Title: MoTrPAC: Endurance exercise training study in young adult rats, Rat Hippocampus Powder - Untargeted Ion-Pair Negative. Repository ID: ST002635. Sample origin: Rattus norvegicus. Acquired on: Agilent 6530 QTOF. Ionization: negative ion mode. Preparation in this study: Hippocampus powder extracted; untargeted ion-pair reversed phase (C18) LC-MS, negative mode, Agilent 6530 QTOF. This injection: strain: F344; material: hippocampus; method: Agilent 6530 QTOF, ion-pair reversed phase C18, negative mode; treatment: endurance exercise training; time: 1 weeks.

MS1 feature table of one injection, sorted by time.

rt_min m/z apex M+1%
14.83 389.309 4.4e3 -
14.83 557.384 3.3e3 -
14.83 920.027 2.9e3 -
14.83 497.315 2.1e3 -
14.83 1005.007 1.9e3 -
14.83 554.301 1.9e3 -
14.83 491.320 1.4e3 -
14.83 339.200 1.0e3 -
14.83 659.344 1.0e3 -
14.85 582.282 3.3e3 -
14.85 508.276 1.3e3 -
14.87 868.455 4.7e3 -
14.87 507.235 3.4e3 -
14.87 658.370 3.3e3 30
14.87 810.540 1.9e3 -
14.87 571.813 1.6e3 -
14.87 731.569 1.5e3 -
14.87 848.387 1.5e3 -
14.87 667.575 1.5e3 -
14.87 664.242 1.4e3 -
14.87 492.130 1.4e3 -
14.87 1038.391 1.2e3 -
14.87 412.131 1.1e3 -
14.87 818.438 1.1e3 -
14.87 787.553 1.0e3 -
14.87 390.283 1.0e3 -
14.87 835.991 9.9e2 -
14.88 496.277 4.6e3 -
14.88 919.958 2.8e3 35
14.88 826.408 2.5e3 57
14.88 1004.931 2.3e3 58
14.88 493.302 2.2e3 -
14.88 470.226 2.2e3 -
14.88 911.697 2.1e3 -
14.88 953.423 2.1e3 -
14.88 826.724 2.1e3 -
14.88 843.250 1.6e3 -
14.88 758.279 1.6e3 -
14.88 984.928 1.3e3 -
14.88 668.578 1.3e3 -
14.88 1166.609 1.2e3 -
14.90 59.010 4.7e3 -
14.90 750.016 4.4e3 -
14.90 578.289 3.5e3 -
14.90 552.289 3.3e3 -
14.90 130.935 2.6e3 -
14.90 651.328 2.6e3 40
14.90 297.131 2.5e3 -
14.90 673.306 2.3e3 48
14.90 994.279 2.3e3 -
14.90 1089.906 2.3e3 -
14.90 581.279 2.1e3 -
14.90 741.754 2.0e3 -
14.90 489.155 1.7e3 -
14.90 468.995 1.4e3 -
14.90 581.076 1.3e3 -
14.90 928.222 1.2e3 -
14.90 467.274 1.2e3 -
14.90 574.124 1.1e3 -
14.90 1013.193 1.0e3 -
14.90 882.553 9.7e2 -
14.92 864.124 4.7e3 35
14.92 872.386 3.9e3 55
14.92 389.281 3.4e3 -
14.92 730.567 2.9e3 -
14.92 957.358 2.7e3 74
14.92 1119.035 2.6e3 -
14.92 1071.463 2.5e3 51
14.92 1042.327 2.3e3 47
14.92 822.552 1.9e3 63
14.92 435.178 1.9e3 -
14.92 1127.298 1.8e3 -
14.92 977.421 1.4e3 51
14.92 367.191 1.3e3 -
14.93 714.244 3.9e3 44
14.93 949.095 3.1e3 38
14.93 1034.066 3.0e3 47
14.93 1049.483 2.8e3 84
14.93 1091.529 2.6e3 79
14.93 552.234 2.6e3 -
14.93 892.451 2.5e3 60
14.93 688.235 2.2e3 -
14.93 711.272 1.9e3 -
14.93 1156.435 1.9e3 -
14.93 491.286 1.4e3 -
14.93 1176.501 9.8e2 -
14.95 597.261 3.8e3 -
14.95 799.215 2.5e3 46
14.95 691.207 2.2e3 -
14.95 1025.485 2.2e3 80
14.95 708.297 2.0e3 -
14.95 497.280 1.9e3 -
14.95 1053.260 1.5e3 -
14.95 969.157 1.4e3 -
14.95 1132.435 1.4e3 -
14.95 143.981 1.3e3 -
14.95 386.997 1.2e3 -
14.95 1074.239 1.0e3 -
14.95 468.246 9.8e2 -
14.97 1067.530 3.6e3 78
